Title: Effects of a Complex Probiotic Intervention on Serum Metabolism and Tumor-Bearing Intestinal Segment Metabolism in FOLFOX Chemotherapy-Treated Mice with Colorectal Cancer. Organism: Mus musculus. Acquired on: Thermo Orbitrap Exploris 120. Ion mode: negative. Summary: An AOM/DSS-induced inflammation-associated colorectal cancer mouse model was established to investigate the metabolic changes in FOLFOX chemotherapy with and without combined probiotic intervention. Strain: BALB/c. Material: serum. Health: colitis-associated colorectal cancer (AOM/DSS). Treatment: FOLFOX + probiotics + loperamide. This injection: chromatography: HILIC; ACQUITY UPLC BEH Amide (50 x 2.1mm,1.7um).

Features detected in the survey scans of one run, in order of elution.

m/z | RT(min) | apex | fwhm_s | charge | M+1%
102.031 | 2.59 | 4.1e4 | 13 | - | -
343.071 | 2.60 | 1.3e6 | 3 | 1 | 22
249.048 | 2.60 | 7.7e5 | 3 | 1 | 10
228.083 | 2.60 | 5.4e5 | 3 | - | -
246.074 | 2.60 | 4.4e5 | 4 | - | -
322.059 | 2.60 | 2.8e5 | 3 | - | -
146.045 | 2.60 | 2.2e5 | 3 | - | -
262.048 | 2.60 | 1.4e5 | 4 | - | -
87.045 | 2.60 | 9.8e4 | 5 | - | -
265.022 | 2.60 | 7.9e4 | 3 | - | -
217.052 | 2.60 | 6.9e4 | 7 | - | -
165.068 | 2.60 | 6.3e4 | 5 | - | -
340.032 | 2.60 | 5.5e4 | 5 | - | -
160.061 | 2.61 | 2.1e6 | 3 | 1 | 6
330.166 | 2.61 | 1.3e6 | 3 | 1 | 15
432.249 | 2.61 | 8.2e5 | 3 | 1 | 21
569.271 | 2.61 | 3.7e5 | 3 | 1 | 28
351.131 | 2.61 | 2.2e5 | 3 | - | -
342.118 | 2.61 | 1.6e5 | 5 | 1 | 21
427.171 | 2.61 | 1.6e5 | 3 | - | -
116.035 | 2.61 | 1.5e5 | 4 | - | -
159.040 | 2.61 | 1.3e5 | 11 | - | -
260.077 | 2.61 | 1.2e5 | 6 | - | -
74.024 | 2.61 | 5.8e4 | 4 | - | -
313.113 | 2.61 | 4.2e4 | 5 | - | -
140.035 | 2.61 | 3.0e4 | 8 | - | -
385.160 | 2.62 | 1.8e6 | 3 | 1 | 21
103.035 | 2.62 | 1.4e6 | 6 | - | -
366.202 | 2.62 | 8.8e5 | 3 | 1 | 22
327.191 | 2.62 | 6.4e5 | 3 | 1 | 16
398.265 | 2.62 | 5.2e5 | 2 | - | -
369.176 | 2.62 | 3.8e5 | 3 | - | -
75.008 | 2.62 | 3.2e5 | 9 | - | -
278.087 | 2.62 | 3.0e5 | 5 | - | -
471.260 | 2.62 | 2.2e5 | 2 | - | -
177.040 | 2.62 | 2.2e5 | 3 | - | -
340.123 | 2.62 | 2.0e5 | 3 | - | -
356.153 | 2.62 | 1.9e5 | 3 | - | -
296.182 | 2.62 | 1.9e5 | 2 | - | -
317.147 | 2.62 | 1.9e5 | 2 | - | -
387.212 | 2.62 | 1.4e5 | 3 | - | -
285.129 | 2.62 | 1.2e5 | 3 | - | -
208.118 | 2.62 | 1.2e5 | 4 | - | -
225.108 | 2.62 | 1.2e5 | 3 | - | -
244.082 | 2.62 | 1.1e5 | 5 | - | -
357.202 | 2.62 | 1.1e5 | 3 | - | -
262.092 | 2.62 | 9.1e4 | 7 | - | -
220.082 | 2.62 | 8.1e4 | 4 | - | -
301.058 | 2.62 | 7.7e4 | 3 | - | -
198.089 | 2.62 | 7.7e4 | 4 | - | -
255.134 | 2.62 | 7.5e4 | 3 | - | -
252.144 | 2.62 | 6.2e4 | 4 | - | -
355.198 | 2.62 | 4.9e4 | 3 | - | -
304.033 | 2.62 | 4.3e4 | 5 | - | -
172.040 | 2.62 | 3.9e4 | 5 | - | -
351.072 | 2.62 | 3.9e4 | 3 | - | -
382.134 | 2.62 | 3.1e4 | 3 | - | -
179.055 | 2.63 | 2.0e6 | 5 | 1 | 7
293.207 | 2.63 | 8.9e5 | 3 | 1 | 12
101.024 | 2.63 | 8.9e5 | 7 | - | -
310.150 | 2.63 | 6.7e5 | 3 | 1 | 14
307.083 | 2.63 | 6.3e5 | 5 | 1 | 11
158.082 | 2.63 | 6.2e5 | 3 | - | -
212.089 | 2.63 | 3.8e5 | 3 | 1 | 8
364.280 | 2.63 | 3.6e5 | 3 | - | -
87.020 | 2.63 | 3.6e5 | 4 | - | -
288.075 | 2.63 | 3.4e5 | 5 | - | -
319.090 | 2.63 | 3.1e5 | 3 | - | -
460.184 | 2.63 | 3.0e5 | 2 | - | -
113.024 | 2.63 | 2.9e5 | 5 | - | -
383.145 | 2.63 | 2.5e5 | 3 | - | -
299.097 | 2.63 | 2.4e5 | 4 | - | -
200.092 | 2.63 | 2.3e5 | 7 | - | -
296.226 | 2.63 | 2.3e5 | 3 | - | -
421.173 | 2.63 | 2.0e5 | 3 | - | -
174.076 | 2.63 | 2.0e5 | 4 | - | -
313.168 | 2.63 | 1.9e5 | 4 | - | -
288.962 | 2.63 | 1.9e5 | 5 | - | -
285.085 | 2.63 | 1.8e5 | 5 | - | -
351.176 | 2.63 | 1.7e5 | 3 | - | -
283.163 | 2.63 | 1.6e5 | 3 | - | -
306.086 | 2.63 | 1.6e5 | 5 | - | -
99.008 | 2.63 | 1.4e5 | 5 | - | -
228.063 | 2.63 | 1.3e5 | 3 | - | -
365.088 | 2.63 | 1.3e5 | 6 | - | -
316.115 | 2.63 | 1.2e5 | 3 | - | -
131.084 | 2.63 | 1.2e5 | 3 | - | -
288.060 | 2.63 | 1.1e5 | 3 | - | -
255.071 | 2.63 | 1.0e5 | 4 | - | -
175.097 | 2.63 | 9.9e4 | 3 | - | -
342.157 | 2.63 | 9.5e4 | 3 | - | -
156.066 | 2.63 | 9.2e4 | 3 | - | -
215.108 | 2.63 | 9.2e4 | 4 | - | -
85.029 | 2.63 | 8.1e4 | 5 | - | -
276.076 | 2.63 | 7.6e4 | 6 | - | -
299.136 | 2.63 | 7.1e4 | 3 | - | -
359.148 | 2.63 | 7.0e4 | 3 | - | -
408.130 | 2.63 | 6.8e4 | 3 | - | -
241.037 | 2.63 | 6.1e4 | 5 | - | -
204.079 | 2.63 | 5.2e4 | 3 | - | -
275.116 | 2.63 | 5.1e4 | 3 | - | -
205.052 | 2.63 | 5.0e4 | 5 | - | -
250.972 | 2.63 | 4.9e4 | 3 | - | -
306.048 | 2.63 | 4.6e4 | 5 | - | -
217.061 | 2.63 | 4.5e4 | 6 | - | -
361.070 | 2.63 | 4.5e4 | 5 | - | -
159.029 | 2.63 | 4.2e4 | 7 | - | -
199.010 | 2.63 | 4.1e4 | 8 | - | -
297.082 | 2.63 | 3.7e4 | 7 | - | -
72.993 | 2.63 | 3.5e4 | 6 | - | -
360.145 | 2.63 | 3.4e4 | 3 | - | -
138.030 | 2.63 | 2.9e4 | 6 | - | -
279.252 | 2.63 | 2.8e4 | 29 | - | -
366.108 | 2.64 | 8.1e5 | 5 | - | -
333.058 | 2.64 | 2.6e5 | 3 | - | -
214.108 | 2.64 | 2.6e5 | 16 | - | -
269.087 | 2.64 | 2.0e5 | 5 | - | -
272.098 | 2.64 | 1.4e5 | 11 | - | -
71.014 | 2.64 | 1.4e5 | 5 | - | -
267.082 | 2.64 | 1.4e5 | 5 | - | -
234.998 | 2.64 | 1.4e5 | 3 | - | -
374.144 | 2.64 | 1.1e5 | 5 | 1 | 29
359.119 | 2.64 | 1.1e5 | 4 | - | -
237.972 | 2.64 | 9.6e4 | 3 | - | -
337.093 | 2.64 | 8.8e4 | 5 | - | -
291.094 | 2.64 | 7.8e4 | 5 | - | -
338.145 | 2.64 | 6.8e4 | 3 | - | -
217.118 | 2.64 | 5.0e4 | 5 | - | -
364.092 | 2.64 | 4.7e4 | 5 | - | -
186.076 | 2.64 | 4.7e4 | 7 | - | -
264.071 | 2.64 | 4.1e4 | 3 | - | -
105.019 | 2.64 | 4.0e4 | 5 | - | -
290.959 | 2.64 | 3.7e4 | 4 | - | -
170.079 | 2.64 | 3.7e4 | 3 | - | -
261.040 | 2.64 | 3.0e4 | 5 | - | -
431.219 | 2.64 | 2.9e4 | 5 | - | -
191.055 | 2.64 | 2.6e4 | 7 | - | -
188.082 | 2.65 | 8.1e5 | 5 | 1 | 14
117.019 | 2.65 | 3.9e5 | 7 | - | -
286.964 | 2.65 | 2.9e5 | 5 | - | -
277.072 | 2.65 | 2.7e5 | 6 | 1 | 12
193.035 | 2.65 | 2.5e5 | 5 | - | -
247.165 | 2.65 | 1.7e5 | 3 | - | -
263.057 | 2.65 | 1.4e5 | 5 | - | -
209.066 | 2.65 | 1.4e5 | 6 | - | -
207.077 | 2.65 | 1.2e5 | 3 | - | -
165.033 | 2.65 | 1.2e5 | 3 | - | -
173.048 | 2.65 | 1.0e5 | 5 | - | -
325.075 | 2.65 | 9.0e4 | 4 | - | -
410.146 | 2.65 | 8.3e4 | 3 | - | -
185.012 | 2.65 | 7.6e4 | 3 | - | -
145.098 | 2.65 | 7.1e4 | 6 | - | -
387.139 | 2.65 | 6.9e4 | 3 | - | -
302.106 | 2.65 | 6.5e4 | 4 | - | -
325.160 | 2.65 | 6.4e4 | 4 | - | -
127.897 | 2.65 | 6.0e4 | 41 | - | -
285.980 | 2.65 | 5.9e4 | 4 | - | -
113.035 | 2.65 | 5.6e4 | 7 | - | -
195.050 | 2.65 | 5.6e4 | 6 | - | -
260.058 | 2.65 | 5.1e4 | 5 | - | -
253.056 | 2.65 | 5.0e4 | 4 | - | -
481.235 | 2.65 | 4.6e4 | 6 | - | -
349.124 | 2.65 | 4.4e4 | 4 | - | -
134.047 | 2.65 | 4.2e4 | 25 | - | -
210.016 | 2.65 | 4.0e4 | 12 | - | -
262.061 | 2.65 | 3.9e4 | 4 | - | -
643.087 | 2.65 | 3.6e4 | 28 | - | -
88.004 | 2.65 | 3.5e4 | 10 | - | -
123.019 | 2.65 | 3.5e4 | 6 | - | -
183.077 | 2.65 | 2.7e4 | 10 | - | -
235.120 | 2.65 | 2.7e4 | 6 | - | -
176.092 | 2.66 | 1.3e6 | 3 | 1 | 9
283.029 | 2.66 | 4.6e5 | 4 | - | -
398.165 | 2.66 | 4.0e5 | 3 | 1 | 21
169.061 | 2.66 | 3.3e5 | 9 | 1 | 7
102.056 | 2.66 | 1.7e5 | 5 | - | -
282.032 | 2.66 | 1.2e5 | 4 | - | -
154.036 | 2.66 | 1.2e5 | 7 | - | -
457.235 | 2.66 | 1.1e5 | 9 | 1 | 35
251.078 | 2.66 | 9.5e4 | 7 | - | -
322.076 | 2.66 | 9.4e4 | 3 | - | -
303.080 | 2.66 | 9.3e4 | 2 | - | -
294.178 | 2.66 | 8.5e4 | 12 | - | -
428.176 | 2.66 | 8.4e4 | 3 | - | -
199.058 | 2.66 | 8.3e4 | 9 | - | -
190.050 | 2.66 | 7.0e4 | 3 | - | -
281.013 | 2.66 | 6.5e4 | 5 | - | -
313.039 | 2.66 | 6.1e4 | 3 | - | -
324.092 | 2.66 | 5.7e4 | 5 | - | -
154.062 | 2.66 | 5.6e4 | 5 | - | -
172.957 | 2.66 | 4.5e4 | 13 | - | -
335.078 | 2.66 | 4.0e4 | 6 | - | -
254.079 | 2.66 | 3.8e4 | 3 | - | -
163.024 | 2.66 | 3.7e4 | 7 | - | -
236.991 | 2.66 | 3.0e4 | 6 | - | -
100.004 | 2.66 | 2.6e4 | 7 | - | -
635.282 | 2.67 | 9.2e5 | 3 | 1 | 31
252.061 | 2.67 | 3.7e5 | 7 | 1 | 13
281.098 | 2.67 | 3.2e5 | 4 | - | -
126.019 | 2.67 | 2.9e5 | 9 | - | -
397.114 | 2.67 | 2.6e5 | 6 | - | -
128.071 | 2.67 | 1.5e5 | 4 | - | -
336.134 | 2.67 | 1.4e5 | 3 | - | -
143.991 | 2.67 | 6.7e4 | 12 | - | -
473.238 | 2.67 | 6.1e4 | 5 | - | -
208.028 | 2.67 | 4.5e4 | 12 | - | -
207.050 | 2.67 | 3.4e4 | 3 | - | -
212.834 | 2.67 | 3.3e4 | 4 | - | -
435.251 | 2.67 | 2.7e4 | 9 | - | -
268.129 | 2.67 | 2.6e4 | 3 | - | -
146.045 | 2.69 | 3.7e5 | 3 | - | -
303.071 | 2.69 | 1.8e5 | 3 | - | -
219.977 | 2.69 | 8.0e4 | 5 | - | -
396.118 | 2.69 | 7.4e4 | 7 | - | -
245.042 | 2.70 | 3.7e5 | 3 | - | -
134.894 | 2.70 | 2.4e5 | 6 | - | -
314.064 | 2.70 | 1.4e5 | 3 | - | -
247.039 | 2.70 | 1.2e5 | 3 | - | -
272.053 | 2.70 | 1.0e5 | 3 | - | -
216.035 | 2.70 | 8.5e4 | 7 | - | -
119.946 | 2.70 | 7.5e4 | 5 | - | -
226.996 | 2.70 | 5.3e4 | 2 | - | -
266.041 | 2.70 | 4.6e4 | 3 | - | -
192.958 | 2.70 | 3.2e4 | 3 | - | -
240.035 | 2.70 | 2.6e4 | 5 | - | -
222.951 | 2.70 | 2.6e4 | 3 | - | -
325.088 | 2.71 | 7.0e5 | 5 | 1 | 10
272.061 | 2.71 | 7.0e5 | 5 | 1 | 9
203.045 | 2.71 | 3.2e5 | 5 | 1 | 10
433.235 | 2.71 | 2.7e5 | 10 | 1 | 23
181.047 | 2.71 | 1.9e5 | 3 | - | -
244.043 | 2.71 | 1.0e5 | 3 | - | -
162.939 | 2.71 | 7.7e4 | 4 | - | -
229.007 | 2.71 | 6.6e4 | 4 | - | -
311.222 | 2.71 | 6.5e4 | 3 | - | -
425.123 | 2.71 | 4.8e4 | 4 | - | -
356.170 | 2.71 | 2.7e4 | 3 | - | -
299.072 | 2.72 | 3.7e5 | 4 | 1 | 10
370.078 | 2.72 | 6.8e4 | 6 | - | -
330.030 | 2.72 | 5.1e4 | 7 | - | -
190.036 | 2.72 | 4.1e4 | 8 | - | -
409.235 | 2.72 | 3.9e4 | 9 | - | -
148.970 | 2.72 | 3.8e4 | 3 | - | -
354.101 | 2.72 | 3.6e4 | 6 | - | -
139.026 | 2.73 | 7.7e5 | 2 | - | -
171.040 | 2.73 | 7.2e4 | 4 | - | -
225.926 | 2.73 | 5.9e4 | 3 | - | -
240.098 | 2.73 | 3.0e4 | 8 | - | -
132.094 | 2.73 | 2.9e4 | 3 | - | -
209.948 | 2.74 | 1.2e6 | 4 | 1 | 12
229.144 | 2.74 | 1.3e5 | 4 | - | -
468.169 | 2.74 | 1.3e5 | 3 | - | -
182.019 | 2.74 | 1.0e5 | 3 | - | -
330.136 | 2.74 | 3.9e4 | 5 | - | -
267.008 | 2.76 | 7.3e5 | 4 | 1 | 5
608.046 | 2.76 | 5.9e5 | 3 | 1 | 23
116.035 | 2.76 | 5.8e5 | 3 | - | -
592.072 | 2.76 | 5.6e5 | 3 | 1 | 19
488.003 | 2.76 | 3.4e5 | 3 | - | -
472.029 | 2.76 | 3.2e5 | 3 | - | -
235.973 | 2.76 | 2.0e5 | 43 | - | -
624.020 | 2.76 | 1.6e5 | 3 | - | -
365.070 | 2.76 | 1.5e5 | 3 | - | -
813.067 | 2.76 | 1.3e5 | 3 | - | -
279.090 | 2.76 | 1.1e5 | 7 | - | -
282.982 | 2.76 | 1.0e5 | 4 | - | -
797.093 | 2.76 | 9.6e4 | 3 | - | -
463.038 | 2.76 | 9.4e4 | 3 | - | -
299.967 | 2.76 | 9.2e4 | 3 | - | -
503.977 | 2.76 | 8.8e4 | 3 | - | -
74.024 | 2.76 | 8.5e4 | 3 | - | -
693.023 | 2.76 | 6.7e4 | 3 | - | -
194.905 | 2.76 | 6.5e4 | 3 | - | -
466.012 | 2.76 | 6.1e4 | 3 | - | -
445.132 | 2.76 | 5.0e4 | 3 | - | -
419.116 | 2.76 | 4.3e4 | 3 | - | -
342.994 | 2.76 | 4.2e4 | 3 | - | -
291.990 | 2.76 | 4.1e4 | 3 | - | -
176.056 | 2.76 | 3.8e4 | 3 | - | -
387.052 | 2.77 | 1.7e6 | 3 | 1 | 10
403.026 | 2.77 | 8.2e5 | 3 | 1 | 10
368.123 | 2.77 | 7.1e5 | 3 | - | -
244.066 | 2.77 | 6.8e5 | 3 | - | -
277.072 | 2.77 | 5.0e5 | 3 | - | -
105.037 | 2.77 | 3.0e5 | 20 | - | -
259.012 | 2.77 | 2.7e5 | 3 | - | -
397.114 | 2.77 | 2.1e5 | 3 | - | -
276.076 | 2.77 | 1.3e5 | 4 | - | -
379.067 | 2.77 | 9.0e4 | 3 | - | -
469.054 | 2.77 | 8.3e4 | 4 | - | -
396.118 | 2.77 | 8.0e4 | 3 | - | -
227.128 | 2.77 | 7.5e4 | 4 | - | -
239.989 | 2.77 | 6.0e4 | 3 | - | -
425.008 | 2.77 | 5.8e4 | 3 | - | -
337.093 | 2.77 | 5.6e4 | 4 | - | -
445.010 | 2.77 | 4.6e4 | 3 | - | -
411.093 | 2.77 | 4.6e4 | 3 | - | -
349.050 | 2.77 | 4.5e4 | 5 | - | -
460.985 | 2.77 | 4.3e4 | 3 | - | -
281.927 | 2.77 | 3.3e4 | 3 | - | -
181.071 | 2.78 | 1.5e6 | 4 | 1 | 8
217.047 | 2.78 | 6.6e5 | 3 | - | -
229.118 | 2.78 | 6.3e5 | 3 | - | -
235.081 | 2.78 | 5.2e5 | 4 | 1 | 11
340.020 | 2.78 | 2.4e5 | 5 | - | -
259.129 | 2.78 | 2.3e5 | 3 | - | -
116.071 | 2.78 | 2.2e5 | 7 | - | -
264.034 | 2.78 | 2.1e5 | 5 | - | -
219.045 | 2.78 | 2.0e5 | 3 | - | -
144.066 | 2.78 | 1.6e5 | 3 | - | -
332.078 | 2.78 | 1.0e5 | 3 | - | -
133.050 | 2.78 | 1.0e5 | 4 | - | -
572.125 | 2.78 | 9.5e4 | 3 | - | -
485.028 | 2.78 | 7.0e4 | 4 | - | -
545.040 | 2.78 | 6.6e4 | 3 | - | -
279.929 | 2.78 | 5.6e4 | 7 | - | -
409.033 | 2.78 | 5.1e4 | 4 | - | -
286.016 | 2.78 | 5.0e4 | 5 | - | -
179.020 | 2.79 | 7.8e5 | 4 | - | -
87.008 | 2.79 | 6.8e5 | 2 | - | -
142.050 | 2.79 | 2.3e5 | 3 | - | -
339.091 | 2.79 | 2.0e5 | 4 | - | -
422.023 | 2.79 | 1.1e5 | 4 | - | -
89.021 | 2.79 | 1.0e5 | 5 | - | -
282.032 | 2.79 | 6.6e4 | 5 | - | -
504.024 | 2.79 | 5.3e4 | 3 | - | -
437.997 | 2.79 | 5.3e4 | 3 | - | -
310.150 | 2.80 | 1.2e6 | 4 | 1 | 13
278.087 | 2.80 | 8.4e5 | 5 | - | -
96.020 | 2.80 | 7.2e5 | 6 | - | -
243.098 | 2.80 | 6.8e5 | 3 | - | -
183.028 | 2.80 | 5.7e5 | 5 | - | -
125.024 | 2.80 | 4.7e5 | 2 | - | -
130.050 | 2.80 | 3.9e5 | 3 | - | -
283.097 | 2.80 | 2.7e5 | 4 | - | -
179.064 | 2.80 | 2.3e5 | 3 | - | -
156.052 | 2.80 | 2.3e5 | 5 | - | -
205.052 | 2.80 | 2.0e5 | 7 | - | -
189.066 | 2.80 | 1.8e5 | 5 | - | -
226.057 | 2.80 | 1.4e5 | 3 | - | -
243.048 | 2.80 | 1.2e5 | 5 | - | -
127.026 | 2.80 | 1.1e5 | 5 | - | -
461.126 | 2.80 | 8.6e4 | 7 | - | -
385.114 | 2.80 | 8.5e4 | 4 | - | -
267.072 | 2.80 | 7.5e4 | 4 | - | -
282.100 | 2.80 | 7.4e4 | 5 | - | -
103.028 | 2.80 | 7.1e4 | 9 | - | -
296.097 | 2.80 | 6.8e4 | 4 | - | -
208.028 | 2.80 | 6.6e4 | 6 | - | -
121.039 | 2.80 | 6.2e4 | 9 | - | -
140.023 | 2.80 | 6.1e4 | 5 | - | -
264.071 | 2.80 | 5.2e4 | 5 | - | -
111.031 | 2.80 | 4.7e4 | 6 | - | -
247.062 | 2.80 | 4.7e4 | 3 | - | -
346.036 | 2.80 | 4.6e4 | 3 | - | -
239.060 | 2.80 | 4.5e4 | 7 | - | -
165.040 | 2.80 | 4.4e4 | 19 | - | -
383.993 | 2.80 | 4.0e4 | 6 | - | -
158.938 | 2.80 | 3.5e4 | 7 | - | -
344.134 | 2.81 | 1.5e6 | 4 | 1 | 18
359.118 | 2.81 | 1.3e6 | 3 | 1 | 11
546.170 | 2.81 | 1.0e6 | 5 | - | -
324.092 | 2.81 | 6.8e5 | 11 | - | -
267.082 | 2.81 | 5.7e5 | 3 | - | -
285.070 | 2.81 | 4.6e5 | 3 | 2 | 49
281.087 | 2.81 | 4.5e5 | 5 | - | -
309.093 | 2.81 | 4.5e5 | 4 | - | -
87.020 | 2.81 | 4.4e5 | 4 | - | -
117.019 | 2.81 | 4.3e5 | 6 | - | -
82.029 | 2.81 | 3.5e5 | 11 | - | -
193.035 | 2.81 | 3.1e5 | 11 | - | -
172.061 | 2.81 | 3.1e5 | 14 | - | -
99.008 | 2.81 | 2.7e5 | 9 | - | -
299.005 | 2.81 | 2.2e5 | 5 | - | -
115.003 | 2.81 | 2.1e5 | 7 | - | -
473.238 | 2.81 | 1.9e5 | 5 | - | -
124.006 | 2.81 | 1.9e5 | 3 | - | -
285.100 | 2.81 | 1.9e5 | 5 | - | -
253.055 | 2.81 | 1.9e5 | 5 | - | -
311.061 | 2.81 | 1.9e5 | 4 | - | -
130.998 | 2.81 | 1.8e5 | 5 | - | -
196.061 | 2.81 | 1.6e5 | 3 | - | -
325.160 | 2.81 | 1.6e5 | 3 | - | -
383.144 | 2.81 | 1.6e5 | 3 | - | -
283.067 | 2.81 | 1.5e5 | 13 | - | -
89.020 | 2.81 | 1.5e5 | 3 | - | -
349.124 | 2.81 | 1.4e5 | 5 | - | -
150.048 | 2.81 | 1.4e5 | 10 | - | -
86.024 | 2.81 | 1.3e5 | 5 | - | -
381.007 | 2.81 | 1.3e5 | 4 | - | -
265.068 | 2.81 | 1.3e5 | 6 | - | -
195.050 | 2.81 | 1.2e5 | 10 | - | -
321.066 | 2.81 | 1.2e5 | 5 | - | -
463.091 | 2.81 | 1.1e5 | 5 | - | -
362.094 | 2.81 | 1.1e5 | 3 | - | -
163.006 | 2.81 | 1.0e5 | 7 | - | -
313.168 | 2.81 | 9.7e4 | 4 | - | -
299.097 | 2.81 | 9.4e4 | 5 | - | -
174.992 | 2.81 | 9.4e4 | 22 | - | -
102.019 | 2.81 | 9.2e4 | 6 | - | -
